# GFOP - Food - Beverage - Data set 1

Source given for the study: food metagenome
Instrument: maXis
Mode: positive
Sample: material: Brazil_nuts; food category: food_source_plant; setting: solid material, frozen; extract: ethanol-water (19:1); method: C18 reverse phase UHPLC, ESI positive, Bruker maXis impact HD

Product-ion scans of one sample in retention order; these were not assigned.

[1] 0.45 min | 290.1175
M/Z  RA
125.0184  6
127.0417  5
141.0117  41
142.0169  9
181.0941  10
185.0605  14
200.0843  100
201.0907  16
202.0875  7
244.0750  9

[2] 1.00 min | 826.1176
M/Z  RA
188.0703  25
189.0723  3
203.0532  8
205.0971  12
206.1006  3
622.0280  100
623.0347  11
624.0424  3
644.0115  3

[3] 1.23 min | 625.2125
M/Z  RA
393.9706  2
455.9865  2
475.9930  2
477.9904  4
540.0058  10
541.0079  2
558.0162  4
622.0284  100
623.0321  23

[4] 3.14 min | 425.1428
M/Z  RA
91.0544  5
177.0512  5
237.0327  8
327.0732  13
328.0777  5
425.1416  100

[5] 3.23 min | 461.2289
M/Z  RA
117.0327  3
145.0279  31
146.0301  3
175.0391  2
177.0541  100
178.0576  11
179.0668  3
373.1204  3

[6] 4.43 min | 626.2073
M/Z  RA
179.0685  6
218.0704  2
254.1018  4
355.1033  5
477.9882  2
478.9846  3
539.9981  3
541.0107  10
542.0153  3
622.0269  8
623.0326  100
623.9679  3
624.0314  25

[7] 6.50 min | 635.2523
M/Z  RA
298.9807  21
316.9930  15
337.2080  13
337.2731  6
355.2170  5
455.1805  8
458.1082  7
473.1990  100
474.2017  19
491.2151  6
635.2501  47

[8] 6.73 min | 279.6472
M/Z  RA
86.0970  18
104.1079  13
124.9995  72
128.9849  9
131.0011  12
136.9310  16
139.0320  16
146.9987  13
147.0454  10
166.0639  12
172.9518  20
180.9606  14
181.0273  18
184.0730  100
190.9625  21
198.9673  25
216.9775  29
240.0996  37

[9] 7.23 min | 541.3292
M/Z  RA
86.0969  5
104.1081  23
146.9808  15
184.0740  6
240.1017  4
339.2875  13
475.2143  6
485.1690  4
485.2642  100
486.2687  14
504.3412  11
511.7900  5
512.2900  5
541.3321  9

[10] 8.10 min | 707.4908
M/Z  RA
184.0732  5
247.2077  3
291.2293  3
707.4904  100

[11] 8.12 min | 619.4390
M/Z  RA
269.9364  2
289.9429  3
331.9543  3
351.9623  3
353.9568  4
393.9736  8
395.9698  2
413.9771  5
415.9721  5
416.9607  2
455.9889  9
475.9948  8
477.9869  15
540.0060  40
541.0129  3
558.0163  14
559.0187  2
619.4405  100

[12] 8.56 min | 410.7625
M/Z  RA
86.0979  10
125.0002  12
163.0129  12
184.0746  8
198.9685  5
216.9798  5
319.1535  4
319.1940  12
337.2055  100
338.2092  23
339.2214  9
355.2131  17
356.2152  5
357.2358  5

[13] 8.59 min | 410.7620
M/Z  RA
86.0954  6
124.9976  4
163.0143  13
180.9582  4
184.0738  6
190.9602  3
216.9773  7
319.1940  19
337.2044  100
338.2075  17
339.2213  7
355.2174  21
356.2178  6

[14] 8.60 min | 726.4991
M/Z  RA
127.0324  4
157.0760  3
175.0858  8
184.0729  10
185.0966  2
284.0856  3
302.0976  7
497.4077  6
498.4156  3
623.4343  18
624.4426  8
639.4302  2
682.5099  100
683.5131  51
684.5140  17
685.5142  2
726.5017  3

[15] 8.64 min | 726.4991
M/Z  RA
127.0330  3
157.0752  3
175.0860  6
184.0723  11
284.0843  4
302.0944  7
337.2039  4
497.4072  9
498.4138  3
502.3277  4
623.4339  16
624.4349  9
625.4280  3
639.4324  4
682.5106  100
683.5122  61
684.5104  20
685.5042  3

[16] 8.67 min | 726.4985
M/Z  RA
127.0324  5
157.0778  3
175.0842  6
184.0722  14
185.0966  2
284.0840  2
302.0963  10
497.4037  5
498.4107  3
623.4377  20
624.4383  9
625.4344  3
639.4229  3
682.5099  100
683.5156  48
684.5106  12
685.5117  3
726.4988  3

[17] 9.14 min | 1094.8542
M/Z  RA
496.3586  100
497.3619  28
498.3592  7
599.5015  3
1094.8502  40

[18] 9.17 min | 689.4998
M/Z  RA
184.0754  4
353.2343  10
409.2497  8
549.4854  12
550.4889  5
687.4843  9
689.4991  100

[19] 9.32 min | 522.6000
M/Z  RA
184.0731  4
479.2683  6
522.5969  100

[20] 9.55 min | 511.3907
M/Z  RA
146.0601  6
160.0759  10
162.0547  37
163.0575  5
173.0691  14
174.0548  43
175.0544  8
176.0670  3
191.0810  100
192.0851  12
508.5485  3
508.5789  4
509.5872  3
511.3896  10

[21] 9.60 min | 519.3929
M/Z  RA
184.0720  6
270.3106  5
517.3743  4
519.3923  100

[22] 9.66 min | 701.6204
M/Z  RA
105.0703  7
184.0726  7
337.2729  7
355.2956  13
356.3027  5
367.2457  12
384.3267  100
385.3279  25
386.3360  7
401.3546  58
402.3572  20
423.2690  7
665.6027  29
666.5975  8
698.4700  17
698.9619  6
699.4666  7
699.9724  9

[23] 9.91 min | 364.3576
M/Z  RA
80.0505  10
164.1425  6
168.1363  22
178.1574  6
264.2641  6
276.2680  51
347.3580  5
364.3584  100

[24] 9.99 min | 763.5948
M/Z  RA
184.0728  100
185.0761  12
186.0772  4
760.5819  11
761.5869  5

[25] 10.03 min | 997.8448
M/Z  RA
160.0753  31
161.0787  3
177.1018  16
482.4004  3
499.4264  100
500.4297  35
501.4330  6

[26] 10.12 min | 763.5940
M/Z  RA
184.0730  100
185.0762  12
186.0776  4
760.5825  10
761.5873  5

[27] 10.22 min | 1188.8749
M/Z  RA
146.9826  7
184.0728  100
185.0762  5
623.5021  5
747.4946  12
748.4912  6
749.5083  5
750.5129  3
780.5479  4
784.5853  34
785.5882  14
786.6012  19
787.6005  9
806.5651  51
807.5732  24
808.5812  32
809.5883  13
810.5925  4

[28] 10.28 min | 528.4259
M/Z  RA
146.0594  7
157.0753  4
158.0592  10
160.0769  6
162.0550  29
164.0673  3
173.0689  10
174.0547  28
175.0631  20
175.0858  12
176.0701  100
177.0726  10
191.0811  78
192.0854  11
193.0960  12
511.4264  6
512.4163  7
528.4199  5

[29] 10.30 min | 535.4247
M/Z  RA
160.0756  42
522.4256  4
535.4255  100

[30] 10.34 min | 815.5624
M/Z  RA
146.9834  4
184.0738  100
185.0777  5
363.9851  3
445.2723  4
502.3305  31
503.3298  8
504.3451  63
505.3471  17
506.3504  5
520.2134  5
522.2485  12
524.2451  5
560.2559  4
601.5134  11
602.5222  7
603.5224  5
815.5608  92

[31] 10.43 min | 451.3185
M/Z  RA
187.0353  100
188.0395  10
205.0481  9
416.3745  4
449.1986  5
451.3186  13

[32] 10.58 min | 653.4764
M/Z  RA
124.0873  1
125.0713  1
160.0747  2
317.2092  19
318.2137  5
319.2203  1
337.2751  3
339.2923  1
358.3101  1
373.2339  10
374.2386  2
384.3187  1
401.3515  1
653.4760  100

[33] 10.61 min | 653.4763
M/Z  RA
125.0807  1
317.2087  17
318.2119  4
337.2718  2
338.2790  1
339.2897  1
373.2357  4
374.2365  1
384.3326  1
653.4753  100

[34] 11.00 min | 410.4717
M/Z  RA
151.0765  2
156.1387  3
184.1690  4
186.2268  1
242.2859  2
408.4210  42
410.4734  100

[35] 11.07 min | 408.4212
M/Z  RA
156.1374  17
408.4198  100

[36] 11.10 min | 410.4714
M/Z  RA
156.1383  4
408.4174  16
410.4721  100

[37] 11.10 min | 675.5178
M/Z  RA
139.0375  5
303.1551  7
335.2199  9
341.3103  7
391.2451  7
535.4009  10
559.4285  9
560.4355  5
575.4968  13
576.5117  7
577.5235  5
587.3482  9
587.4274  100
588.4325  50
589.4308  10
657.5071  19
658.5097  8
675.5098  27

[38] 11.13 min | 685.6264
M/Z  RA
105.0717  9
355.2901  6
367.2913  5
384.3283  45
385.3272  17
386.3419  100
387.3443  18
401.3505  26
402.3571  10
403.3709  19
457.1969  8
513.2540  20
569.3207  8
625.3843  11
647.3640  6
667.6163  16
668.6142  7
683.4390  5

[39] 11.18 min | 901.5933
M/Z  RA
417.2489  3
533.3278  6
534.3253  3
707.4452  4
765.4960  3
879.1094  3
899.6281  3
901.5949  100

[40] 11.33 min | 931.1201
M/Z  RA
99.0829  4
533.3287  3
577.5201  21
578.5172  6
591.3624  3
603.5359  15
604.5386  3
650.4106  3
823.5428  3
882.5913  3
931.1187  100

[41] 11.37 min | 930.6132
M/Z  RA
577.5217  38
578.5206  14
603.5406  17
604.5433  9
930.6173  100

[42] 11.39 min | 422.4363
M/Z  RA
146.9793  17
200.1995  20
321.1466  18
420.4228  26
422.4355  100

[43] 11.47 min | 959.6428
M/Z  RA
157.1215  4
233.1777  4
447.2950  4
475.2933  3
533.3277  3
649.4155  3
679.4722  5
765.4971  3
957.6796  5
959.6412  100

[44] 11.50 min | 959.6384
M/Z  RA
87.0448  4
157.1204  4
200.1212  3
215.1461  3
505.3323  3
533.3249  5
591.3740  4
603.5388  4
649.4113  4
679.4697  3
707.4708  5
765.5041  3
823.5326  4
957.1580  4
959.6370  100

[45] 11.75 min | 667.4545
M/Z  RA
664.6184  10
665.6243  6
667.4535  100

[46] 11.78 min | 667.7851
M/Z  RA
440.2075  8
496.2194  6
496.2688  23
497.2740  7
552.3268  12
553.3274  6
608.3948  13
664.4595  7
664.6179  11
665.6381  8
667.7884  100

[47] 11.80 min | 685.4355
M/Z  RA
685.2668  1
685.4359  100
685.5396  1
685.6104  1

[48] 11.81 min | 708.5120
M/Z  RA
439.2054  11
440.2065  2
495.2666  56
496.2698  18
497.2727  4
551.3286  86
552.3318  32
553.3330  6
607.3904  100
608.3942  41
609.3964  9
663.4532  90
664.4578  41
665.4625  12
708.5131  3

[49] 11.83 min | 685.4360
M/Z  RA
685.4359  100

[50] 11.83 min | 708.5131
M/Z  RA
439.2045  9
440.2108  3
495.2659  62
496.2701  21
497.2753  4
551.3290  91
552.3333  31
553.3347  6
607.3912  100
608.3940  42
609.3953  7
663.4536  98
664.4574  47
665.4598  12
708.5108  4

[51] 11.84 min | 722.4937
M/Z  RA
439.2036  5
495.2661  35
496.2706  11
551.3299  45
552.3330  16
553.3351  3
607.3901  46
608.3934  20
609.3991  4
663.4523  34
664.4569  14
665.4605  4
685.4360  100
686.4384  30

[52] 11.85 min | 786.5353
M/Z  RA
123.0918  9
124.0866  63
124.9990  2
125.0820  25
126.0832  3
127.0872  3
184.0729  100
185.0764  5
495.2651  7
496.2702  3
551.3286  11
552.3348  3
607.3903  11
608.3967  5
663.4556  12
664.4547  5
784.5860  5

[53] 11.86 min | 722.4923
M/Z  RA
439.2003  6
495.2664  33
496.2684  9
551.3282  47
552.3318  16
553.3371  2
607.3917  37
608.3929  17
609.4036  4
663.4542  33
664.4579  15
665.4628  3
685.4357  100
686.4398  28
687.4421  2

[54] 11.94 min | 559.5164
M/Z  RA
515.3307  2
559.5179  100

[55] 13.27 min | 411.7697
M/Z  RA
86.0979  12
125.0032  7
154.9397  8
163.0152  25
180.9557  6
181.0248  10
184.0735  7
190.9660  9
228.9738  6
319.1949  14
321.2105  19
337.2054  74
338.2118  22
339.2193  100
340.2231  29
355.2146  17
357.2295  46
358.2350  9
